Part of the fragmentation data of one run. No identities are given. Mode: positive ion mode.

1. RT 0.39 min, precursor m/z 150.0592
85.0527 [10]
102.0533 [15]
103.0601 [7]
104.0541 [41]
105.0205 [8]
127.0333 [9]
128.0244 [8]
133.0311 [25]
146.9940 [11]
150.0608 [100]

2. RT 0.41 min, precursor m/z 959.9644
85.9604 [3]
137.0482 [4]
185.0369 [3]
198.1000 [3]
198.9689 [3]
269.1052 [4]
295.0661 [3]
297.0058 [3]
306.1187 [3]
307.0341 [2]
314.0861 [4]
362.9134 [2]
369.4251 [2]
450.9315 [3]
459.0027 [4]
460.7535 [4]
484.1113 [3]
521.7704 [3]
526.9523 [2]
597.9889 [3]
613.4748 [2]
614.9667 [3]
669.9503 [4]
677.9864 [3]
719.0452 [4]
734.0421 [3]
753.5613 [3]
769.9937 [2]
805.9536 [2]
812.0427 [2]
817.3716 [2]
825.9701 [5]
853.8309 [2]
920.9216 [3]
922.0237 [9]
959.9673 [100]

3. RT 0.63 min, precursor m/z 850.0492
129.0075 [3]
171.9964 [3]
185.9513 [3]
221.0629 [4]
248.9203 [3]
276.9741 [3]
298.9137 [5]
319.9366 [3]
326.9772 [6]
387.0343 [5]
429.9460 [4]
432.9421 [5]
459.1331 [4]
469.9698 [8]
506.7133 [5]
543.9149 [4]
543.9616 [5]
546.8625 [3]
563.9715 [4]
564.1359 [3]
579.1235 [4]
613.1713 [5]
634.9679 [4]
635.9786 [6]
642.7605 [3]
656.9730 [3]
676.0047 [6]
677.9882 [3]
714.5643 [5]
760.0871 [4]
787.9935 [6]
806.3111 [4]
807.9137 [9]
808.0043 [100]
809.0109 [21]
850.0411 [28]

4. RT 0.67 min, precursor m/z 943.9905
234.2722 [8]
247.9331 [7]
301.0593 [6]
309.9538 [5]
367.8669 [8]
445.8322 [6]
453.9492 [7]
558.5860 [5]
560.8967 [7]
610.8523 [9]
615.9515 [7]
617.9502 [10]
621.1772 [9]
627.9668 [8]
630.4903 [12]
645.9697 [5]
674.8640 [7]
678.3256 [10]
706.5157 [8]
714.9780 [9]
726.5612 [5]
741.9499 [7]
742.0602 [12]
759.8466 [11]
764.8672 [6]
774.3566 [6]
776.9435 [6]
812.5861 [10]
824.9543 [7]
850.6459 [8]
885.2371 [8]
921.9947 [7]
943.9916 [100]

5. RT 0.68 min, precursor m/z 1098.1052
160.0765 [80]
161.0800 [11]
177.1031 [100]
178.1080 [12]
922.0046 [3]
1005.9616 [3]

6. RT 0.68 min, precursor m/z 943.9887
306.2967 [5]
362.9425 [15]
446.4472 [8]
451.4734 [8]
455.8117 [10]
472.0620 [7]
483.8754 [8]
493.9281 [8]
509.2126 [5]
515.9670 [15]
588.0173 [6]
599.9429 [10]
629.3452 [7]
633.0109 [5]
640.4146 [8]
646.3911 [4]
646.9371 [7]
684.8433 [7]
696.4603 [11]
809.8506 [6]
811.9182 [7]
813.5154 [8]
837.1835 [5]
867.9556 [10]
907.9338 [9]
922.0183 [9]
943.9892 [100]

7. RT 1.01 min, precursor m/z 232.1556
85.0288 [26]
86.0331 [5]
100.0729 [3]
100.9930 [5]
148.9953 [6]
162.9680 [5]
164.9894 [6]
173.0577 [7]
173.0783 [4]
193.9288 [5]
232.1534 [100]

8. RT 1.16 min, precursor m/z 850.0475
175.9870 [4]
181.8180 [5]
227.9265 [6]
230.8977 [5]
246.9257 [8]
268.9165 [5]
276.1031 [8]
294.0374 [5]
299.9375 [7]
334.0280 [5]
337.9400 [5]
386.7028 [4]
411.9385 [4]
412.9184 [4]
413.2454 [6]
428.8483 [6]
440.0235 [5]
452.9615 [4]
464.9262 [5]
482.9707 [7]
493.8586 [5]
543.8810 [5]
544.9624 [4]
554.8496 [5]
563.9539 [6]
568.9662 [7]
632.2673 [7]
675.9686 [4]
676.0009 [5]
676.9496 [9]
807.7728 [4]
807.9952 [100]
809.0123 [36]
810.0244 [4]
810.7208 [4]
850.0443 [34]

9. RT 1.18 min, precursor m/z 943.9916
118.9368 [6]
180.9342 [4]
358.9128 [4]
394.9469 [4]
408.7939 [8]
439.4208 [7]
475.8561 [4]
475.9723 [4]
483.9178 [4]
514.4548 [7]
554.1408 [6]
603.4415 [5]
608.0362 [4]
614.6723 [8]
618.8980 [5]
656.7330 [4]
662.7219 [6]
664.9021 [6]
694.8840 [5]
715.7395 [5]
721.9940 [7]
764.2855 [5]
768.9080 [7]
805.9015 [6]
807.9883 [6]
808.8466 [6]
812.9067 [7]
815.4985 [8]
922.0126 [6]
922.4547 [4]
927.5112 [5]
943.9906 [100]

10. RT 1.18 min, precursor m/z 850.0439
164.9615 [5]
236.9576 [8]
245.9400 [6]
247.9377 [3]
264.9250 [3]
300.9481 [5]
319.9304 [6]
328.9598 [4]
339.9456 [7]
418.7701 [6]
443.0025 [5]
465.3676 [5]
489.8437 [4]
538.3073 [3]
543.4347 [5]
559.4161 [5]
563.9678 [7]
564.4738 [4]
567.3965 [3]
583.9754 [3]
584.9670 [5]
601.7264 [3]
655.8913 [3]
655.9882 [6]
662.9626 [3]
675.9661 [10]
696.9421 [4]
715.4594 [5]
724.0031 [6]
725.8143 [4]
808.0023 [100]
808.8903 [4]
809.0176 [15]
850.0511 [31]

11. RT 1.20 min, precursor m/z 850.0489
208.9570 [7]
210.9251 [7]
245.9355 [9]
266.7311 [7]
274.9662 [7]
290.9340 [12]
318.0810 [13]
319.9465 [11]
320.0239 [7]
337.9525 [9]
352.8415 [7]
421.2117 [10]
431.9492 [21]
489.7857 [11]
502.3598 [12]
511.0583 [8]
521.9702 [7]
543.9758 [7]
550.3861 [7]
573.9465 [9]
591.4197 [10]
599.0817 [7]
655.9776 [7]
660.3293 [9]
705.9779 [7]
742.5332 [10]
807.3176 [10]
807.6155 [7]
807.7312 [10]
807.8138 [11]
807.9999 [100]
808.3358 [7]
808.9930 [35]
810.0102 [7]
810.1479 [7]
850.0517 [22]

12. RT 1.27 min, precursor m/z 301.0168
144.0700 [11]
157.0643 [7]
167.0244 [9]
170.0749 [10]
184.0760 [19]
185.0064 [11]
185.0829 [45]
186.0903 [100]
189.2340 [6]
203.0167 [11]
204.0336 [8]
205.1011 [8]
211.0581 [17]
219.0433 [15]
221.0568 [86]
222.0650 [28]
223.0617 [62]
231.0122 [14]
246.9880 [9]
263.0789 [6]
264.1068 [6]
265.2559 [7]
266.9909 [14]
267.2621 [10]
275.0552 [7]
276.0720 [13]
281.0683 [10]
301.0197 [28]

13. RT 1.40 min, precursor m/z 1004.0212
132.8823 [9]
160.8947 [16]
181.8010 [9]
218.0832 [14]
268.9225 [10]
309.7772 [9]
330.9690 [16]
333.6874 [16]
391.9748 [12]
437.7132 [13]
439.9408 [10]
448.4954 [12]
486.7304 [7]
501.4052 [12]
545.9627 [6]
604.9783 [9]
660.0801 [13]
696.8027 [9]
709.7343 [11]
765.9542 [8]
798.5862 [8]
812.9084 [9]
840.1541 [9]
911.4697 [10]
922.0272 [9]
922.8425 [12]
943.7864 [7]
943.9942 [100]
944.2302 [11]
944.9906 [28]
945.0684 [11]
945.9999 [31]
949.4604 [13]
951.7413 [7]
972.6152 [8]
999.9587 [9]

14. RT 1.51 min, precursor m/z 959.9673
134.9889 [4]
188.0735 [4]
247.9308 [7]
250.9144 [7]
321.2305 [8]
355.9259 [5]
384.9706 [7]
401.9675 [10]
413.9707 [6]
416.9918 [4]
446.9401 [7]
449.9340 [8]
480.9217 [6]
498.9288 [5]
536.4756 [9]
582.1453 [7]
621.9450 [7]
634.8533 [5]
648.3570 [6]
688.9915 [5]
695.1166 [6]
695.9418 [6]
696.3516 [8]
721.0216 [6]
746.9116 [7]
749.9858 [8]
773.2853 [5]
783.0021 [7]
789.9919 [11]
794.7363 [8]
922.0210 [30]
940.9665 [5]
957.4740 [5]
957.9399 [10]
957.9939 [13]
959.9642 [100]

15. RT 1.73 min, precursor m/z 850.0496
111.9998 [5]
236.9545 [7]
236.9723 [8]
245.9170 [6]
251.9057 [7]
285.9817 [7]
297.9447 [7]
307.9369 [7]
312.9750 [6]
315.9467 [11]
320.9262 [8]
339.9368 [5]
359.9459 [7]
432.3116 [5]
436.0809 [6]
481.9591 [6]
561.9769 [7]
563.9760 [11]
620.0352 [6]
624.6001 [5]
656.0032 [6]
665.9761 [6]
675.9905 [20]
693.0425 [8]
693.9238 [6]
693.9878 [6]
703.0509 [6]
704.9716 [5]
803.7010 [6]
807.2620 [7]
807.7330 [5]
807.7680 [7]
807.9375 [9]
808.0037 [100]
808.9111 [6]
809.0007 [23]

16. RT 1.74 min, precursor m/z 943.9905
269.1310 [7]
291.9539 [4]
344.1968 [7]
466.3279 [7]
511.3423 [8]
583.8742 [6]
608.8339 [10]
608.9840 [8]
620.8165 [6]
633.6227 [4]
643.1592 [6]
692.2429 [5]
699.8417 [11]
710.4058 [7]
718.9644 [7]
785.3282 [6]
786.3640 [8]
808.0110 [4]
830.0027 [5]
844.6201 [7]
858.0219 [8]
898.4986 [8]
941.2258 [6]
941.4821 [6]
943.9954 [100]

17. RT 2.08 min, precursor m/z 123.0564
80.0505 [18]
104.0085 [8]
123.0555 [100]

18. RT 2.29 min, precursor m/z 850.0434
102.1189 [4]
164.9577 [4]
193.9989 [6]
205.0469 [7]
216.9510 [4]
243.9391 [5]
297.9284 [4]
315.9486 [5]
321.9530 [6]
327.9850 [7]
328.9606 [5]
431.9431 [5]
432.9294 [5]
441.9903 [10]
543.9612 [7]
545.9929 [4]
558.7660 [5]
563.9745 [8]
584.1440 [6]
584.9578 [5]
593.9501 [4]
675.7591 [5]
675.9794 [19]
676.9827 [4]
680.4727 [4]
693.9750 [5]
695.9675 [6]
696.0021 [5]
708.8943 [6]
744.9679 [4]
763.8051 [5]
787.9900 [5]
807.8522 [7]
807.9965 [100]
809.0013 [23]
850.0546 [26]

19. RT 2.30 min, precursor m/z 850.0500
227.9619 [5]
236.9528 [11]
245.9376 [7]
266.0549 [6]
266.9189 [5]
321.2352 [5]
328.9458 [7]
343.9661 [5]
345.9486 [6]
359.9381 [8]
388.9889 [6]
409.9494 [5]
436.9428 [10]
470.9511 [7]
471.7944 [5]
472.9483 [10]
490.9597 [5]
543.9752 [8]
565.4247 [5]
636.8570 [6]
648.8007 [5]
667.8911 [5]
675.9670 [13]
678.9275 [10]
693.9969 [10]
694.9857 [5]
719.2881 [5]
760.9274 [7]
768.9767 [9]
773.1506 [5]
807.7303 [5]
807.8596 [5]
807.9991 [100]
809.0061 [9]
848.0433 [9]
850.0421 [43]

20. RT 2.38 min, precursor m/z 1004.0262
80.9513 [15]
186.2055 [8]
207.9631 [10]
244.9146 [12]
288.9699 [13]
443.4585 [9]
460.4615 [7]
490.4524 [10]
521.9503 [9]
525.9329 [9]
548.8442 [10]
565.9226 [7]
570.9795 [7]
633.7571 [5]
645.9740 [11]
659.1199 [5]
686.7723 [8]
710.6931 [10]
713.3845 [8]
718.9266 [5]
742.6571 [9]
759.2454 [12]
786.8293 [7]
789.9822 [7]
794.1913 [8]
802.9381 [7]
820.8820 [6]
874.0209 [6]
876.5351 [7]
906.3789 [11]
922.0060 [8]
943.0298 [7]
943.9791 [100]
944.9218 [7]
945.0026 [13]
964.6565 [5]

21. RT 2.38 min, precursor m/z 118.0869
84.9620 [6]
97.5134 [7]
118.0869 [100]

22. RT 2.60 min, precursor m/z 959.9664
315.3486 [6]
331.9305 [6]
337.1060 [5]
453.4552 [5]
476.8594 [7]
543.9576 [7]
544.9955 [5]
556.9247 [4]
563.9588 [6]
566.3358 [8]
589.9574 [6]
596.8422 [6]
642.8358 [6]
657.9717 [7]
668.7396 [4]
687.1925 [6]
691.3676 [5]
692.9543 [4]
693.1348 [5]
720.7850 [3]
776.8221 [6]
789.9897 [3]
798.7867 [5]
825.9639 [3]
852.7280 [3]
908.3734 [5]
921.9271 [4]
922.0137 [11]
957.9631 [16]
957.9989 [10]
958.4135 [6]
959.9702 [100]

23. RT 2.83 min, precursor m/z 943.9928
156.8279 [6]
277.9218 [4]
319.9182 [9]
321.7207 [5]
353.0018 [6]
392.0331 [4]
480.8098 [3]
498.4888 [7]
594.0425 [3]
629.8918 [6]
642.9000 [2]
644.2944 [3]
646.2847 [2]
654.6364 [3]
662.9308 [4]
685.9090 [5]
770.7766 [4]
776.7635 [6]
827.0984 [6]
847.9421 [3]
848.7392 [3]
850.9385 [2]
879.7311 [3]
880.8784 [5]
893.4504 [11]
922.9951 [3]
943.9832 [100]

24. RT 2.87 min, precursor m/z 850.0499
182.9688 [5]
245.9416 [4]
248.9209 [5]
319.9320 [9]
320.9278 [6]
346.9192 [8]
388.9727 [4]
404.9598 [6]
430.9609 [4]
451.9464 [8]
471.9645 [5]
487.9462 [6]
523.9558 [8]
541.0117 [5]
543.9594 [10]
544.9780 [6]
583.9959 [6]
639.3885 [5]
639.5237 [6]
655.9818 [4]
675.9835 [8]
695.9828 [6]
702.5167 [4]
712.9061 [5]
724.0035 [5]
730.9632 [6]
732.9193 [7]
747.0146 [4]
760.8845 [6]
804.9754 [5]
807.9985 [100]
808.2548 [5]
808.9990 [10]
809.7868 [5]
810.9990 [5]
850.0545 [53]

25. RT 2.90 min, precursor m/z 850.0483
135.0052 [4]
175.9886 [7]
184.9358 [4]
194.1506 [3]
221.9494 [3]
236.9625 [4]
241.9456 [3]
244.9265 [3]
248.9105 [4]
268.0527 [7]
317.9328 [4]
319.9455 [4]
324.0609 [3]
339.9369 [3]
377.0782 [3]
389.0850 [3]
398.3722 [4]
401.3609 [3]
411.9514 [9]
471.9451 [3]
484.7181 [3]
543.9561 [5]
563.9729 [7]
644.4594 [3]
675.9772 [26]
676.9826 [6]
677.7237 [4]
756.0254 [5]
762.9387 [3]
800.5443 [5]
807.8507 [5]
808.0026 [100]
808.9863 [12]
809.7952 [5]
810.0004 [10]
850.0445 [26]

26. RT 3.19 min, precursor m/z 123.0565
78.0252 [3]
79.0162 [3]
104.0510 [2]
113.9325 [2]
113.9606 [2]
123.0556 [100]

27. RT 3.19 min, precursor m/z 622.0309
102.0480 [3]
123.0563 [3]
135.0014 [3]
208.9734 [5]
210.9288 [4]
212.9111 [3]
216.0512 [4]
221.1264 [3]
222.0561 [3]
226.9178 [4]
246.9232 [3]
250.9543 [4]
254.9242 [3]
279.1105 [3]
288.9342 [3]
290.9246 [5]
334.1010 [3]
337.1216 [3]
340.9998 [5]
341.1685 [3]
363.0059 [3]
393.9761 [11]
413.9744 [3]
439.1424 [3]
457.9865 [4]
472.1655 [3]
475.9972 [3]
480.8141 [3]
507.2358 [4]
540.0055 [4]
558.0234 [3]
570.8014 [3]
576.7495 [3]
617.6002 [4]
619.2850 [3]
622.0252 [100]

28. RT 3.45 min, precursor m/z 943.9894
219.1273 [11]
226.1157 [9]
240.1317 [11]
291.9156 [13]
325.1078 [7]
341.1528 [12]
386.3379 [9]
410.9962 [8]
412.2309 [8]
416.9555 [8]
529.5785 [19]
573.9272 [8]
583.2849 [11]
601.1673 [8]
608.2725 [8]
626.7250 [13]
693.0878 [10]
698.9211 [14]
712.9216 [17]
736.8962 [12]
750.7681 [7]
760.0641 [10]
763.4025 [9]
771.9297 [9]
787.5258 [7]
788.7599 [8]
789.9717 [10]
815.4196 [8]
842.1075 [9]
846.9862 [8]
903.0109 [10]
906.2060 [11]
941.4993 [11]
941.8106 [10]
942.4102 [9]
943.9937 [100]

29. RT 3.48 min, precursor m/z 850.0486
165.9418 [8]
203.1319 [6]
212.9136 [6]
214.9642 [7]
278.9870 [9]
328.9717 [6]
338.9489 [9]
359.9436 [9]
368.9766 [5]
388.9854 [8]
400.0472 [6]
432.9721 [6]
451.9192 [6]
451.9529 [9]
457.1028 [7]
478.8162 [8]
534.1625 [6]
543.9731 [8]
544.1573 [6]
570.3677 [11]
583.0726 [7]
583.9742 [7]
600.4111 [6]
633.9706 [8]
651.8964 [6]
675.9918 [17]
676.9879 [6]
690.1404 [9]
728.9786 [7]
751.0568 [7]
789.9346 [8]
807.9246 [18]
807.9991 [100]
808.9983 [17]
830.2914 [6]
850.0476 [45]

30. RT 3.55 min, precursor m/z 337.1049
102.0249 [10]
110.0570 [12]
132.0068 [10]
136.9306 [6]
137.9720 [7]
177.0574 [6]
223.1534 [10]
231.1226 [8]
248.9949 [10]
252.9427 [6]
253.9894 [6]
265.1056 [6]
276.9938 [7]
279.1024 [5]
284.9417 [5]
292.0138 [6]
308.0912 [9]
313.0887 [5]
319.0851 [8]
330.8581 [10]
335.1574 [9]
335.2129 [8]
337.1061 [100]

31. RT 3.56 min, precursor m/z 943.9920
215.9275 [8]
243.0725 [6]
270.0760 [6]
279.1548 [6]
351.2184 [5]
395.4862 [6]
421.7001 [13]
480.7054 [6]
502.2422 [6]
505.1371 [6]
525.1862 [7]
538.1717 [5]
538.2093 [6]
622.0785 [7]
625.9567 [6]
638.6035 [6]
662.8658 [4]
677.9058 [7]
684.0598 [4]
685.0819 [5]
687.1409 [6]
723.2697 [5]
759.0222 [7]
762.5837 [5]
776.8297 [6]
778.8666 [10]
780.5680 [5]
796.9469 [6]
817.2000 [7]
830.0796 [5]
837.4733 [5]
844.6210 [5]
850.8618 [6]
874.9228 [4]
923.0554 [6]
943.9965 [100]

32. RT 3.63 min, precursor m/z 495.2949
115.0920 [3]
138.0972 [3]
145.0650 [2]
155.1148 [2]
191.1003 [2]
211.1414 [2]
225.0901 [15]
226.0987 [4]
229.0251 [3]
248.9528 [2]
253.0858 [4]
271.0998 [5]
297.0524 [3]
349.1539 [2]
350.1462 [2]
368.1955 [3]
381.1526 [2]
387.0128 [2]
389.0345 [3]
396.2019 [4]
421.2117 [5]
426.9713 [3]
431.0043 [2]
439.8168 [2]
452.2504 [5]
466.2637 [11]
467.3152 [2]
478.2736 [10]
479.2610 [3]
486.2608 [2]
492.2306 [2]
492.7772 [2]
492.8745 [3]
493.1875 [3]
493.2846 [3]
495.2985 [100]

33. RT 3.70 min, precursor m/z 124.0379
84.9595 [49]
88.0226 [89]
121.0496 [100]

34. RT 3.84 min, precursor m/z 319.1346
86.0962 [7]
96.0868 [9]
120.0804 [8]
123.0631 [10]
124.0874 [10]
130.0854 [9]
143.0433 [8]
150.0017 [12]
155.0530 [17]
158.0466 [12]
159.0909 [8]
179.1123 [10]
180.9675 [8]
181.0875 [8]
182.0901 [9]
198.1024 [25]
211.0815 [8]
216.1118 [16]
216.9994 [10]
217.1190 [19]
225.0363 [11]
225.1347 [8]
228.1001 [8]
237.0355 [10]
242.9446 [8]
270.9892 [12]
275.0550 [8]
276.1689 [11]
277.8185 [13]
299.0367 [11]
301.0351 [9]
301.1177 [21]
304.1695 [10]
310.9209 [10]
315.1799 [15]
319.1313 [100]

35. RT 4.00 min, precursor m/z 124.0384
122.8955 [7]
123.0553 [100]
124.0157 [16]
124.0573 [31]
124.0981 [11]

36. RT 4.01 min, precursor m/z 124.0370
106.9949 [27]
124.0384 [100]

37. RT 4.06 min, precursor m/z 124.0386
111.9857 [54]
124.0414 [100]

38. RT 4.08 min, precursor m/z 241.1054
98.9056 [7]
128.9867 [6]
141.1653 [6]
161.9635 [6]
177.0253 [6]
195.1709 [4]
230.7835 [3]
241.1064 [100]

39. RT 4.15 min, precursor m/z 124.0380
80.0487 [18]
124.0418 [100]

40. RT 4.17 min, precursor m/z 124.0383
109.5420 [33]
124.0415 [100]

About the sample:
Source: Mus musculus
Instrument: Bruker impact HD (Q-TOF)
Material: colon
Time: embryonic day 17.5
Project: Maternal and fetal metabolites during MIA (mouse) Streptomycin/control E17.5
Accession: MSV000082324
